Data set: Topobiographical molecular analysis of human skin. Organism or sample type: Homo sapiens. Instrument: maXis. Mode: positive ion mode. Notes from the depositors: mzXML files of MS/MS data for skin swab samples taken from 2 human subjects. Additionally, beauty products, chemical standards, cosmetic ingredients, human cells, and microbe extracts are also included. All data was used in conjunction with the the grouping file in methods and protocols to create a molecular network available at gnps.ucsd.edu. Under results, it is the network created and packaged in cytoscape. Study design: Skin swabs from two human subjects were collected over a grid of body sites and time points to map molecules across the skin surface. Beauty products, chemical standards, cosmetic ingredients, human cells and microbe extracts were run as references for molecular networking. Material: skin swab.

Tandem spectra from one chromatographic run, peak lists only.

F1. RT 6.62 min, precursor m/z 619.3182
539.4148: 999
499.3573: 397
500.3665: 230
142.9341: 224
221.1381: 205
283.1085: 192
275.1303: 160
351.1773: 154
167.1038: 147
337.0271: 147
346.1175: 147
603.1816: 147
243.1254: 141
319.2697: 141
480.2981: 141
213.2149: 134
319.2164: 134
349.1671: 134
221.1933: 128
255.2355: 128
265.1054: 128
336.9651: 128
395.1722: 128
133.0805: 122
258.0032: 122
265.1414: 122
275.2094: 122
452.2924: 122

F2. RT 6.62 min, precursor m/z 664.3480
664.3395: 999
543.3869: 627
544.3874: 266
265.0965: 192
239.0873: 157
142.9370: 126
221.0721: 101
195.0547: 99
337.0993: 86
559.3776: 81
583.3664: 78
275.1996: 76
423.0481: 73
246.1542: 68
283.1062: 68
350.1852: 68
564.3873: 68
563.3966: 66
455.3358: 63
318.1729: 61
354.1455: 61
499.3580: 61
107.0057: 58
375.1976: 58
244.1215: 53
286.1440: 53
309.1310: 53
180.8823: 51

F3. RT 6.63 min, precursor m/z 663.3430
663.3344: 999
543.3840: 129
563.4044: 114
544.3879: 90
561.3969: 74
239.0857: 73
583.4370: 71
265.1041: 58
562.3964: 54
660.5209: 53
584.4695: 45
365.1442: 44
195.0608: 36
661.5193: 36
349.1777: 35
337.1017: 34
524.2348: 33
246.1513: 31
543.4585: 31
257.2439: 29
213.2238: 28
310.1284: 28
363.2436: 28
569.3771: 28
236.2080: 27
371.1852: 27
545.3998: 27
142.9408: 25

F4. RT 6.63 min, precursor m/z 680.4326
600.4680: 999
601.4702: 336
583.4439: 277
602.4713: 257
365.1331: 166
337.1010: 150
133.0852: 119
605.4257: 102
351.2440: 96
584.4573: 96
366.1449: 79
177.1114: 71
468.7654: 65
585.4786: 65
324.2578: 62
450.9240: 62
534.7616: 62
668.3655: 62
137.0920: 59
193.1512: 59
464.2523: 59
601.5408: 59
677.4102: 59
150.9675: 56
255.2199: 56
266.9479: 56
495.2715: 56
600.2949: 56

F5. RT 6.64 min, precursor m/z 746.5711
649.4489: 999
650.4496: 410
746.5684: 196
651.4525: 68
743.4080: 66
645.4845: 64
631.4344: 51
429.3117: 48
331.1803: 42
488.0461: 40

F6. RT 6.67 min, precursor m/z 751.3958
751.3893: 999
631.4344: 371
650.4487: 206
632.4482: 158
671.4876: 158
649.4542: 137
747.5646: 137
633.4494: 134
287.1420: 110
337.0966: 110
355.2166: 106
748.5636: 106
651.4523: 103
161.1163: 96
151.9976: 79
274.1848: 79
331.1783: 76
672.4921: 76
284.2740: 72
299.9304: 72
319.0389: 72
430.2347: 72
652.4597: 72
749.4547: 72
328.7568: 69
394.2362: 69
546.8563: 69
731.5784: 69

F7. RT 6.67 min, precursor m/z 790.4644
693.4741: 999
694.4780: 416
695.4774: 125
773.5593: 117
675.4718: 87
113.0573: 82
476.5585: 77
696.4809: 77
690.5344: 74
439.1051: 72
219.0519: 66
587.8604: 64
127.1461: 61
139.0754: 61
503.2943: 58
268.8775: 56
295.2181: 56
315.2809: 56
429.1756: 56
100.9868: 53
465.1649: 53
735.3172: 50
756.4496: 50
177.1085: 48
689.5125: 42
697.4864: 42

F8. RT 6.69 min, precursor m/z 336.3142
151.0953: 999
319.2852: 774
107.0695: 709
133.0888: 387
151.0615: 354
106.0351: 338
257.2533: 322
152.0978: 306
162.1323: 306
319.3266: 306
320.2860: 226

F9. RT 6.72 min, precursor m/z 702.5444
685.5148: 999
686.5245: 898
503.3055: 696
365.1374: 504
177.1130: 444
163.0749: 404
133.0853: 343
315.3038: 242
267.1885: 232
316.3038: 232
435.1110: 232
321.2128: 212
656.9632: 212
321.1557: 202
406.0681: 202
605.4384: 202
135.1021: 192
308.1396: 192
363.2356: 192
650.0460: 192
679.4366: 192
271.2582: 182
265.1694: 172
485.2901: 161
365.2217: 151
459.2755: 151
309.1902: 141

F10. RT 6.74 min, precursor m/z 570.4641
570.4600: 999
553.4320: 335
371.2196: 204
183.2082: 175
255.2318: 135
567.3673: 113
133.0876: 106
554.4328: 103
177.1120: 94
135.1181: 88
93.0707: 78
221.1350: 75
540.9955: 72
285.1765: 69
308.1533: 69
317.2057: 69
398.7772: 69
556.4196: 69
125.0920: 66
433.1761: 66
439.8054: 66
161.1113: 63
165.0133: 63
197.1281: 63
271.2621: 63
509.0601: 63
111.0705: 60
177.1716: 60

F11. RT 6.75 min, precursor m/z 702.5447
702.5356: 999
685.5136: 179
686.5073: 174
389.8118: 94
682.4503: 94
93.0687: 89
211.0636: 89
243.1597: 89
133.0852: 85
499.3282: 85
183.2082: 81
283.2727: 81
299.2560: 81
504.3208: 81
572.0035: 81
605.4310: 81
687.5034: 77
221.1356: 72
397.2429: 72
700.4052: 68
365.1349: 55

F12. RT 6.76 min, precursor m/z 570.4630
570.4562: 999
553.4294: 984
554.4334: 303
371.2261: 210
177.1092: 177
271.2555: 159
568.4312: 141
133.0838: 138
351.2482: 135
372.2304: 135
221.1331: 117
183.2177: 99
315.2856: 93
306.1322: 90
178.1119: 87
539.4288: 81
223.1700: 78
561.8729: 78
134.0861: 75
227.2336: 75
423.7191: 75
555.4912: 72
265.1836: 69
275.2062: 66
339.2424: 66
354.2018: 66
386.2829: 66
126.0990: 63

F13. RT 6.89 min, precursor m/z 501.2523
501.2455: 999
422.4174: 74
431.2495: 66
461.2029: 66
499.3475: 66
163.1415: 61
397.2931: 61
117.0686: 58
393.2067: 58
177.0907: 55
195.0652: 55
261.1071: 55
286.1746: 55
327.0828: 55
383.1945: 55
423.3838: 55
438.1808: 55
458.2062: 55
141.1141: 52
316.1938: 52
409.2109: 52
477.3445: 52
478.3485: 52
142.9351: 44
263.1767: 41

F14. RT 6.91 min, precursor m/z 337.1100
297.1652: 999
335.1228: 724
221.9571: 624
101.0568: 599
213.0439: 599
181.1955: 574
207.0507: 549
296.2200: 500
295.2217: 474
335.2120: 350

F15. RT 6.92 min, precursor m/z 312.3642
312.3611: 999
149.0591: 152
105.0345: 69
251.2009: 57
109.1014: 42
97.0971: 39
154.9929: 39
178.9970: 39
239.1800: 39
248.1862: 39
298.7232: 37
137.1342: 35
138.1346: 34
181.1474: 34
211.1734: 34
303.1888: 34
273.1829: 32
304.1764: 32

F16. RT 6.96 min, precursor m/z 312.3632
312.3616: 999
149.0597: 113
131.0996: 78
111.1125: 75
259.3273: 72
131.0769: 70
153.1495: 70
225.0065: 67
183.0388: 64
195.0653: 61
225.0423: 61
135.0466: 58
139.1131: 58
310.1285: 58
279.2484: 55

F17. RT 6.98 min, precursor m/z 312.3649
312.3607: 999
149.0584: 152
267.1639: 91
273.1783: 80
181.1553: 63
275.2064: 63
109.1076: 61
261.1811: 61
201.1288: 58
211.2052: 58
229.2130: 58
128.0602: 55
139.0028: 55
149.0187: 55
188.9030: 52
285.1699: 47
286.1707: 36

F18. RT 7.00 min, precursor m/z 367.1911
365.1346: 999
339.1672: 189
365.2759: 145
285.1367: 140
303.1479: 122
340.1660: 104
364.2785: 101
321.1543: 74
341.1650: 70
173.0072: 66
344.1682: 66
305.1425: 63
116.9730: 59
141.9579: 59
286.1389: 57
365.2070: 54
131.0000: 50
287.1320: 50
110.9741: 45
136.0836: 45
282.2897: 45
312.1237: 45
102.9684: 43
145.0091: 43
150.0625: 43
253.0741: 43
211.2051: 41
365.0840: 41

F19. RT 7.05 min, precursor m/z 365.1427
243.0967: 999
335.1791: 942
151.0994: 770
165.0797: 714
321.1590: 656
142.9852: 628
178.0777: 600
326.1988: 571
363.3110: 571
329.2076: 542
335.2412: 542
363.1864: 457
363.2485: 399

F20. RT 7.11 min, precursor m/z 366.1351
366.1352: 999
159.9426: 169
340.8416: 169
347.3323: 162
243.0961: 141
317.1918: 141

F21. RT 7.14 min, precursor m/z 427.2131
427.2091: 999
357.2018: 44
150.1430: 41
277.2518: 41
181.0858: 39
231.2070: 39
178.0062: 34
425.3498: 34
323.2532: 30
324.3242: 26

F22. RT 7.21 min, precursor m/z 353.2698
353.2660: 999
219.0311: 175
199.0256: 147
217.0378: 118
351.2438: 89
201.0206: 78
311.1519: 78
235.0462: 58
255.0897: 49
351.2932: 49
112.9686: 45
170.9943: 45
319.2203: 45
307.1247: 43
116.9676: 41
213.0348: 41
285.1967: 41
96.9561: 39
116.9857: 39
142.9980: 39
173.0229: 39
189.0054: 39
241.0716: 39
310.1389: 39
156.9794: 37
170.1660: 37
198.8543: 37
331.2965: 37

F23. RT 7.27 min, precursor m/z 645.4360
345.1994: 999
346.2024: 273
273.1791: 145
197.9892: 92
200.0170: 85
365.1368: 85
218.9347: 81
550.4246: 81
161.0561: 78
353.1893: 71
378.1641: 71
628.4426: 71
253.0208: 67
308.1469: 67
337.0920: 67
274.1780: 64
347.2081: 53
642.4910: 46

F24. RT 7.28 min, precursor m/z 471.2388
471.2347: 999
391.2973: 70
428.1881: 58
143.1019: 55
337.1043: 55
142.9315: 50
201.1149: 50
303.1830: 48
325.2590: 48
411.3456: 48

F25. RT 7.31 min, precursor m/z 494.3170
369.2955: 999
449.2538: 692
450.2496: 301
370.3013: 155
283.1671: 108
451.2510: 96
109.1014: 70
369.3807: 70
175.1139: 67
387.2960: 67
223.1257: 64
479.3816: 64
125.0898: 61
137.8847: 61
175.1372: 61
139.1177: 58
337.1078: 58
443.8048: 58
477.3665: 55
237.2218: 50
413.3228: 47
456.3494: 41

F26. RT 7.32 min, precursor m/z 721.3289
177.0886: 999
259.1576: 999
219.1109: 932
203.0026: 899
434.7750: 865
105.0338: 799
718.9771: 733
209.0093: 699
283.2828: 699
298.0330: 699
182.9877: 666
228.1938: 666
641.3865: 666
214.0696: 633
400.1761: 633
706.4562: 633
719.4581: 599
719.3714: 566
483.1848: 500
471.2363: 466
599.2772: 466
661.3196: 466
377.1887: 433
378.1983: 433
680.2718: 433
719.5209: 433

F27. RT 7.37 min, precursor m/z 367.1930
365.1349: 999
367.1956: 147
149.1362: 44
324.3251: 44
215.1793: 42
365.1879: 42

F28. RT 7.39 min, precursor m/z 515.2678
515.2608: 999
455.3217: 62
142.9373: 56
513.3530: 53
436.3952: 50
397.2776: 43
283.2614: 38
437.4021: 38
177.0898: 36
155.0053: 34
456.3230: 31
115.9785: 28
217.1212: 28
331.2274: 28
371.1405: 28
195.0514: 27
379.3049: 27
223.0871: 25
305.9795: 25
359.1434: 25
179.1088: 24
193.1540: 24
248.2332: 24
333.0028: 24
370.6887: 24
430.3052: 24
512.3763: 24
377.1890: 23

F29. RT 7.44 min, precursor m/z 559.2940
559.2861: 999
480.4225: 85
435.3099: 77
142.9382: 67
437.4073: 57
242.1068: 45
384.2228: 45
439.3416: 45
479.3232: 45
556.4387: 45
131.0063: 43
149.0172: 43
435.3846: 43
257.1133: 41
169.0526: 39
367.2859: 39
109.0993: 37
217.1905: 37
239.0878: 37
472.1594: 37
481.4320: 37
499.2751: 37
455.3380: 30

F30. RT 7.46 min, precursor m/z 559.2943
559.2863: 999
142.9376: 108
480.4232: 82
455.3384: 47
239.0910: 23
107.0037: 20
303.2223: 19
347.2489: 18
391.2779: 17
215.0888: 16
435.3723: 16
479.3297: 15
481.4254: 14
123.0436: 13
266.1559: 13
314.2031: 13
119.0864: 12
392.2896: 12
439.3345: 12
195.0586: 12
309.1838: 12
193.1622: 11
221.0812: 11
262.1395: 11
395.3386: 11
104.9917: 11
335.2668: 11
336.2249: 11
